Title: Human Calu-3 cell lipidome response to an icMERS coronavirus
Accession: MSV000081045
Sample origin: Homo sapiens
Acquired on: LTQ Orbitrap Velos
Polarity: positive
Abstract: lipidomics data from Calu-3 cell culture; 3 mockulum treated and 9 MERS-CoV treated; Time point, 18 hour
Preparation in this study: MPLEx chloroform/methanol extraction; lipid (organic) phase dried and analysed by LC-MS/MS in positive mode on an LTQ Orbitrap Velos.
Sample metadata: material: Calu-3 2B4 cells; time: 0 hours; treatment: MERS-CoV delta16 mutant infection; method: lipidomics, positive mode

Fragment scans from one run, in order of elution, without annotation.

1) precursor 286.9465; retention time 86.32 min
**++++ (above 50% of base peak)** 104.9919
**++ (4-15%)** 177.0671
**+ (below 4%)** 268.1698, 224.9656, 206.9606, 205.0452, 204.9560, 160.9763

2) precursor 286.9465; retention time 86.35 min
**++++ (above 50% of base peak)** 104.9015
**+++ (15-50%)** 269.1590, 245.1262, 243.8734, 228.9848, 227.0344, 205.0157
**++ (4-15%)** 270.2117, 268.2372, 251.0510, 226.1444, 212.9601, 197.1117, 176.9792
**+ (below 4%)** 267.2903, 254.2638, 252.1992, 242.2313, 241.1800, 231.1561, 228.0294, 225.0716, 215.0319, 208.0963, 201.1797, 193.0107, 189.0779, 185.2082, 184.1791, 175.0298, 171.9997, 171.1154, 157.0910, 154.9717, 128.9501, 123.0440

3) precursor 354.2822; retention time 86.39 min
**++++ (above 50% of base peak)** 175.0272, 103.0060
**+++ (15-50%)** 337.2214, 336.1792
**++ (4-15%)** 296.1293, 294.2068
**+ (below 4%)** 338.1814, 335.0370, 319.2288, 318.2392, 313.0577, 311.2367, 310.0081, 297.2310, 295.1566, 293.2091, 291.2660, 276.2200, 273.0785, 272.1099, 269.9914, 269.0727, 267.0659, 266.2991, 258.2505, 223.1324, 205.0190, 183.0211, 174.1840, 165.1140, 163.0587, 152.0784, 123.1105

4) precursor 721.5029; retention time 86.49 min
**++++ (above 50% of base peak)** 184.0728
**+++ (15-50%)** 400.9970
**++ (4-15%)** 672.5392, 664.8741, 521.2169, 466.9246, 414.1358, 324.8362, 308.0769, 307.0674, 272.0691, 227.0415, 215.9158, 210.2154, 185.0753, 159.9818, 153.9472

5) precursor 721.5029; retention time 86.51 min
**++++ (above 50% of base peak)** 703.5735
**+++ (15-50%)** 704.6000, 702.6516, 685.5784, 663.4996, 662.5920, 661.5405, 639.4226, 636.1935, 184.0059
**++ (4-15%)** 679.3524, 677.3599, 675.4706, 665.3220, 664.4328, 660.5247, 659.5268, 651.0007, 647.3896, 645.5635, 640.2271, 637.6144, 636.9452, 633.2009, 615.5280, 597.4975, 591.4996, 581.7022, 575.6600, 557.1526, 551.2666, 519.5830, 483.3832, 469.6826, 462.9488, 351.1082

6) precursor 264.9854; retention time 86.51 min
**++++ (above 50% of base peak)** 264.9861, 222.9760
**+++ (15-50%)** 223.9776
**++ (4-15%)** 224.9782, 221.9921
**+ (below 4%)** 251.9827, 247.9707, 247.2413, 241.9871

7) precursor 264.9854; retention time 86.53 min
**++++ (above 50% of base peak)** 247.1894
**++ (4-15%)** 248.1228, 246.2414, 237.2812, 229.2489, 223.2033, 221.1498, 219.1546, 207.1502, 205.1093, 204.1436, 191.2126, 181.0527, 177.1103, 165.0556, 163.1207, 151.1313, 135.0216, 123.1147, 97.1319, 81.0693
**+ (below 4%)** 222.2786, 209.2015, 206.1274, 195.1665, 193.1732, 183.0762, 179.2017, 175.0458, 153.1196, 139.1492, 127.0264, 111.0341, 104.9770, 95.0740, 83.0727

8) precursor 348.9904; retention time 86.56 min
**++++ (above 50% of base peak)** 331.2725
**+++ (15-50%)** 332.2427, 330.3599, 307.3146, 291.2081, 289.2788, 267.0297
**++ (4-15%)** 340.6909, 321.3401, 313.2959, 303.1211, 290.3079, 287.2647, 275.2892, 273.1826, 264.1588, 261.2054, 251.2708, 233.1284, 231.1017, 229.2295, 205.1211, 195.1528, 193.2118, 191.1262, 186.9834, 177.9971, 167.0366, 151.0785, 149.1847, 137.1572, 133.0746, 124.9934, 123.0734, 109.0397
**+ (below 4%)** 135.1034

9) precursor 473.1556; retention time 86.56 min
**++++ (above 50% of base peak)** 417.2182, 361.1556, 195.0356
**+++ (15-50%)** 237.0822, 116.9675
**++ (4-15%)** 433.4041, 395.0269, 350.3829, 317.6685, 305.0936, 296.9405, 227.0400, 216.9725, 181.0842, 134.9763, 104.9913, 103.0745
**+ (below 4%)** 347.7726, 275.6968, 267.1141, 267.0993, 210.9915, 157.9693, 157.8952

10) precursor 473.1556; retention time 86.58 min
**++++ (above 50% of base peak)** 417.2122, 237.0655
**+++ (15-50%)** 455.5039
**++ (4-15%)** 456.4620, 454.4650, 437.3225, 430.4782, 429.1131, 415.2627, 413.2639, 399.3494, 391.1612, 388.0838, 385.2104, 291.0395, 195.0728
**+ (below 4%)** 464.2947, 445.1585, 443.3076, 441.2261, 431.3864, 414.2317, 412.4856, 401.2346, 397.3875, 389.1272, 387.4218, 383.3176, 357.3584, 341.2931, 333.1985, 313.2184, 311.2498, 299.2746, 236.1705, 193.0406

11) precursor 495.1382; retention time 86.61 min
**++++ (above 50% of base peak)** 259.0640
**+++ (15-50%)** 439.2020
**++ (4-15%)** 383.1395
**+ (below 4%)** 217.0177

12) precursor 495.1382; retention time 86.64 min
**++++ (above 50% of base peak)** 439.2296, 259.0364
**+++ (15-50%)** 477.4217
**++ (4-15%)** 476.4854, 435.3929, 413.3683, 383.1433
**+ (below 4%)** 478.3868, 465.1759, 460.8094, 459.4115, 453.2496, 452.4143, 451.4125, 440.0755, 437.3243, 436.3367, 433.5132, 423.5216, 421.3348, 412.7681, 410.1493, 407.3242, 395.2814, 393.2621, 389.0168, 377.2370, 365.3272, 355.1588, 331.0974, 327.2130, 323.2585, 307.1934, 279.1891, 259.8095, 192.0847

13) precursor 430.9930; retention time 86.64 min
**++++ (above 50% of base peak)** 311.2942, 98.9837
**+++ (15-50%)** 312.2979, 208.9532, 104.9919
**++ (4-15%)** 343.0128, 316.9250, 210.9496
**+ (below 4%)** 412.3194, 369.2711, 320.9207, 267.9904, 227.0381, 204.8466, 200.2005, 123.1189, 110.9076, 110.1419, 102.9040

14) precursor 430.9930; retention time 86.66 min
**++++ (above 50% of base peak)** 413.3473, 348.9761, 320.8149, 311.2726
**+++ (15-50%)** 373.0770, 371.1675, 343.0004, 318.8315, 312.2925, 237.0056, 104.9392
**++ (4-15%)** 414.3652, 403.3845, 395.3353, 394.2310, 389.1559, 388.2313, 387.4547, 372.1932, 359.1803, 355.9147, 349.9762, 347.1777, 346.0709, 344.3656, 331.0553, 324.8022, 322.1101, 291.1190, 289.1088, 285.0666, 282.8935, 258.9974, 255.1717, 210.9692, 208.9718

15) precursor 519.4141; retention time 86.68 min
**++++ (above 50% of base peak)** 501.4762, 459.1887
**+++ (15-50%)** 502.3145, 461.3399, 437.1020
**++ (4-15%)** 510.3242, 483.3054, 477.3435, 476.4241, 475.3792, 474.3660, 473.4152, 462.3260, 460.0798, 457.4042, 449.3645, 445.3516, 438.2849, 435.1236, 434.2373, 433.3682, 432.4766, 431.2772, 417.4712, 414.3174, 413.1485, 393.3227, 387.2960, 369.1851, 349.1346, 332.9837, 321.3792, 292.1316, 253.1584
**+ (below 4%)** 503.2768, 195.2184

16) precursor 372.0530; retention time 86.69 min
**++++ (above 50% of base peak)** 228.9007
**+++ (15-50%)** 315.0100
**++ (4-15%)** 104.9918
**+ (below 4%)** 314.0020, 298.9787, 297.9836, 283.2621, 195.0359, 187.8733, 162.0074, 138.9922, 120.9812, 107.9665

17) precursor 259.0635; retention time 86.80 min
**++++ (above 50% of base peak)** 217.0011
**+++ (15-50%)** 241.2205, 231.1699, 199.0832, 177.0826, 156.9612
**++ (4-15%)** 242.1554, 224.2573, 223.1738, 218.0568, 215.0039, 213.0609, 203.1769, 201.1906, 198.0280, 185.1192, 183.9878, 176.0182, 171.0851, 158.9586, 123.0521, 119.0473
**+ (below 4%)** 226.9101, 214.1867, 200.0451, 196.0996, 181.2030, 172.9301, 170.1694, 152.9096, 147.9971, 139.1107, 131.0403, 115.0323, 111.1090, 75.0298

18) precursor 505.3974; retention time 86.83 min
**++++ (above 50% of base peak)** 487.3251
**+++ (15-50%)** 496.9684, 488.3317, 447.2137, 445.1096, 423.0451
**++ (4-15%)** 470.3586, 469.4702, 463.3776, 461.2693, 459.5495, 455.3969, 448.2657, 446.0803, 443.4671, 433.3413, 431.4247, 424.1424, 421.1075, 420.1357, 418.3737, 417.2568, 411.2639, 399.1936, 389.3316, 281.2168
**+ (below 4%)** 462.2853, 430.3161, 429.2581, 427.3111, 361.2930, 357.2408, 269.0728, 221.1664, 175.0940, 137.1304

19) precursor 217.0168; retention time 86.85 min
**++++ (above 50% of base peak)** 199.0708, 157.0101
**+++ (15-50%)** 173.0352, 155.0752
**++ (4-15%)** 200.1144, 176.0578, 175.1949, 160.9961, 157.9718, 156.0926, 128.8925, 115.0634, 111.1470
**+ (below 4%)** 198.0976, 180.8216, 174.1430, 171.0378, 159.1242, 143.1708, 131.0768, 124.9244, 122.9701, 121.0172, 119.0250, 107.0755, 95.0726, 83.1187

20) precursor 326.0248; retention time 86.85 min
**++++ (above 50% of base peak)** 266.9858, 224.9782
**+++ (15-50%)** 267.0099, 223.9941
**++ (4-15%)** 267.9925, 266.0048, 249.9732, 98.9837
**+ (below 4%)** 267.9620, 267.0464, 253.1409, 251.0470, 245.1484, 245.0776, 233.0354, 229.1003, 216.9888, 207.9745, 197.0778, 183.0226, 174.9917, 163.0334, 162.9986, 153.0690, 141.9956, 137.0577, 133.0854

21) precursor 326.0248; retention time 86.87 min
**++++ (above 50% of base peak)** 266.9712
**+++ (15-50%)** 309.1972, 250.9715
**++ (4-15%)** 310.2267, 308.2753, 291.1959, 285.1138, 269.0465, 266.1234, 253.0788, 245.0194, 197.0810, 137.0522, 133.0612
**+ (below 4%)** 283.2147, 281.2368, 271.0108, 268.2168, 265.1716, 250.3083, 239.1486, 237.1531, 221.1358, 213.0025, 211.1230, 195.1127, 193.1068, 183.0058, 180.9814, 179.0197, 177.1556, 174.9591, 163.1165, 155.0393, 123.0631, 121.0195

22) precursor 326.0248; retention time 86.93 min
**++++ (above 50% of base peak)** 266.9886
**+++ (15-50%)** 266.0052, 224.9782
**+ (below 4%)** 265.0046, 248.9729, 223.9776, 222.9930

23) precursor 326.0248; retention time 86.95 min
**++++ (above 50% of base peak)** 265.9759
**+++ (15-50%)** 308.2193, 307.2364, 267.0691
**++ (4-15%)** 309.2760, 284.1854, 268.0699, 265.1761, 263.1782, 241.0589, 237.1454
**+ (below 4%)** 298.3004, 291.2148, 290.2517, 283.0799, 282.2536, 280.2122, 279.1391, 251.1926, 244.1027, 238.1684, 233.1489, 222.1672, 216.1946, 210.1613, 209.1523, 207.2001, 193.2466, 186.0231, 183.0647, 181.1362, 173.1660, 152.0802, 151.0447, 123.0301, 97.0493

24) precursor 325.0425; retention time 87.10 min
**++++ (above 50% of base peak)** 307.2197, 264.9413
**+++ (15-50%)** 306.3302, 267.0424, 265.9732
**++ (4-15%)** 308.1695, 289.2250, 283.2497, 282.1654, 263.2485, 251.1138, 243.0495, 237.1775, 193.0635, 181.0675
**+ (below 4%)** 305.3573, 297.2773, 281.1320, 271.2402, 268.1018, 261.2619, 233.1691, 227.2366, 225.2296, 223.0189, 211.1667, 209.2121, 207.1973, 197.0949, 179.0998, 162.9360, 153.0435, 151.0630, 137.0526, 135.1340, 123.1219

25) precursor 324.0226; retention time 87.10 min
**++++ (above 50% of base peak)** 264.9865
**+++ (15-50%)** 264.0027, 222.9761
**++ (4-15%)** 238.9992
**+ (below 4%)** 179.0260

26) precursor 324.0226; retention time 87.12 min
**++++ (above 50% of base peak)** 306.2296, 265.0264, 264.0433
**+++ (15-50%)** 305.2646, 282.0946, 266.0687, 263.1554, 239.0851
**++ (4-15%)** 307.2263, 291.1642, 289.2495, 281.1848, 280.1595, 278.2914, 277.2978, 267.2400, 261.1798, 251.2767, 236.1675, 235.1823, 221.1721, 212.1260, 209.2478, 207.2546, 180.0880, 179.0857, 176.1077, 151.8542, 123.0536
**+ (below 4%)** 262.1080, 254.2839, 253.2782, 250.2928, 245.3066, 240.1614, 226.1114

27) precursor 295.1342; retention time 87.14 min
**++++ (above 50% of base peak)** 277.1517
**+++ (15-50%)** 278.1149, 237.0625, 235.0823
**++ (4-15%)** 267.1824, 259.1608, 253.1375, 251.2039, 249.1546, 238.2030, 221.2316, 207.0841, 193.0266, 181.1100, 179.0079, 159.1609, 149.0935, 122.9706
**+ (below 4%)** 276.2084, 266.1087, 252.0811, 241.1237, 235.9183, 223.1301, 217.1416, 209.0758, 195.2152, 182.9844, 177.1164, 171.0631, 165.0777, 163.0541, 157.0378, 151.0778, 141.1357, 139.0224

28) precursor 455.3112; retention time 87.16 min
**++++ (above 50% of base peak)** 437.2938, 395.2385
**+++ (15-50%)** 438.2977, 397.1957, 381.2702, 373.1076, 371.1232, 370.0659, 367.2797, 329.2267, 325.2524, 315.0976
**++ (4-15%)** 419.2957, 413.3302, 412.1421, 411.1359, 396.1896, 393.4552, 374.1087, 368.2561, 360.0889, 359.1452, 353.2232, 323.1731, 316.1047, 313.1656, 309.2659, 307.2486, 269.1205, 267.1931, 255.1861, 251.1944, 239.2363, 209.0969, 193.1238, 181.0889

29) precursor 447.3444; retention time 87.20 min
**++++ (above 50% of base peak)** 289.0841, 141.0293
**+++ (15-50%)** 307.1836, 99.0475, 85.0480
**++ (4-15%)** 429.3140, 148.9948
**+ (below 4%)** 431.2327, 430.2922, 389.1848, 387.1158, 359.3075, 166.9820, 83.0771

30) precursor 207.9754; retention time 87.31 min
**++++ (above 50% of base peak)** 191.1194, 190.1365, 189.0535, 180.1750, 166.0543
**+++ (15-50%)** 167.0386, 151.0611, 149.1195, 148.1194, 124.0887
**++ (4-15%)** 179.0607, 162.1575, 154.1171, 150.0036, 147.0229, 145.0184, 138.0985, 137.1383, 135.0012, 126.1302, 125.0984, 123.0199, 113.1122, 108.0291, 105.0276, 83.0543
**+ (below 4%)** 110.0928

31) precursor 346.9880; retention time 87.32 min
**++++ (above 50% of base peak)** 104.9917
**+++ (15-50%)** 319.2992, 296.7041, 286.9810, 200.0224, 126.1040, 95.0854

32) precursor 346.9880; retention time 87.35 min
**++++ (above 50% of base peak)** 329.2370, 287.0167
**+++ (15-50%)** 305.1098, 301.1085, 289.1069, 264.9532, 186.8693
**++ (4-15%)** 330.2879, 328.0669, 319.2374, 311.2412, 305.9546, 304.1412, 291.2347, 287.7136, 285.2259, 283.2724, 277.1347, 275.1580, 273.0066, 263.0920, 262.0632, 259.1393, 255.2009, 249.1122, 243.2998, 221.1133, 214.1402, 189.0411, 185.0534, 179.0541, 177.9174, 167.1520, 161.0518, 151.0050, 123.0265

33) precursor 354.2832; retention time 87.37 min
**++++ (above 50% of base peak)** 175.0079, 102.9989
**+++ (15-50%)** 337.3115, 336.2235
**++ (4-15%)** 296.2385, 295.0809, 267.1751
**+ (below 4%)** 346.2824, 335.1534, 319.3338, 318.3824, 312.1078, 311.1384, 310.0883, 309.1796, 298.1735, 297.1407, 294.1880, 292.1668, 281.2212, 280.1291, 278.1211, 276.1894, 273.1633, 272.0646, 269.0158, 266.1288, 223.0987, 222.1958, 219.1607, 208.2257, 181.0230, 123.9601, 109.0742

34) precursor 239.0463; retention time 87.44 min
**++++ (above 50% of base peak)** 116.9675
**+++ (15-50%)** 197.0401, 196.0389, 195.0355, 180.9943, 138.0000, 117.9708
**++ (4-15%)** 196.1683, 182.1534, 179.0263, 163.9677, 161.9999, 138.9839, 134.9781
**+ (below 4%)** 222.1849, 221.2006, 221.1643, 221.1273, 180.0102, 179.0780, 178.1592, 178.1212, 164.1425, 156.0103, 152.9881, 152.8899, 139.9684, 139.1115, 138.1269, 135.9813, 125.0955, 124.1119, 120.9734, 118.9738, 98.0959

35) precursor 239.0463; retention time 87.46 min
**++++ (above 50% of base peak)** 196.9863, 196.0233, 179.0061
**+++ (15-50%)** 221.1529, 194.9839
**++ (4-15%)** 222.1451, 193.1064, 182.2147, 181.0914, 178.1349, 138.1297, 133.0832, 124.1054
**+ (below 4%)** 220.2234, 211.1530, 207.1365, 203.1925, 197.9463, 179.8177, 177.0666, 175.1711, 169.0834, 167.1668, 165.0882, 164.1544, 155.1727, 153.1407, 141.1328, 140.0868, 139.1749, 137.1267, 127.1104, 123.0482, 121.0916, 111.1120, 89.0662

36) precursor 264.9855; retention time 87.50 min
**++++ (above 50% of base peak)** 264.9859, 222.9759
**+++ (15-50%)** 223.9774
**++ (4-15%)** 224.9781, 221.9918
**+ (below 4%)** 251.9823, 247.9716, 247.2402, 241.9870, 205.9731

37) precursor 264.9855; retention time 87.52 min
**++++ (above 50% of base peak)** 247.1851
**+++ (15-50%)** 205.1565
**++ (4-15%)** 248.1730, 246.1692, 229.1918, 223.1387, 222.1800, 219.0573, 207.0828, 204.2203, 201.1379, 193.2047, 191.1718, 183.1057, 181.1141, 177.1108, 167.2182, 165.1752, 163.1443, 149.1362, 137.0562, 109.0146, 95.0744
**+ (below 4%)** 237.1764, 208.1545, 206.1476, 203.0916, 190.1577, 179.1373, 168.0205, 151.0954, 135.1023, 121.0919, 104.9467, 97.1085, 81.0075

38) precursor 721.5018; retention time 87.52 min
**++++ (above 50% of base peak)** 184.0726
**++ (4-15%)** 666.6387, 622.0577, 522.6553, 501.4623, 453.4773, 400.9925, 361.3786, 344.8756, 333.8907, 243.2552, 242.1938, 185.0761, 152.9521

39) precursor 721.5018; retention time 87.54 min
**++++ (above 50% of base peak)** 704.5823, 703.7051, 663.5174, 661.4702
**+++ (15-50%)** 702.7435, 685.7003, 677.5786, 662.3640, 639.5588, 637.3420, 636.4200, 597.6328, 547.4905, 184.0655
**++ (4-15%)** 705.4935, 691.9113, 689.6811, 686.6694, 676.8424, 634.6148, 633.5593, 623.6525, 617.9481, 615.3893, 607.7297, 591.5079, 580.8209, 578.0571, 575.5778, 574.9113, 554.6797, 497.3606, 467.2947, 465.2191, 339.3846, 311.3367

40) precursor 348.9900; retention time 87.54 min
**++++ (above 50% of base peak)** 288.9829, 184.9854, 104.9916
**+++ (15-50%)** 340.3781, 331.2379, 329.0619, 304.2711, 289.1378, 176.9698, 162.0800, 145.0385, 142.9380
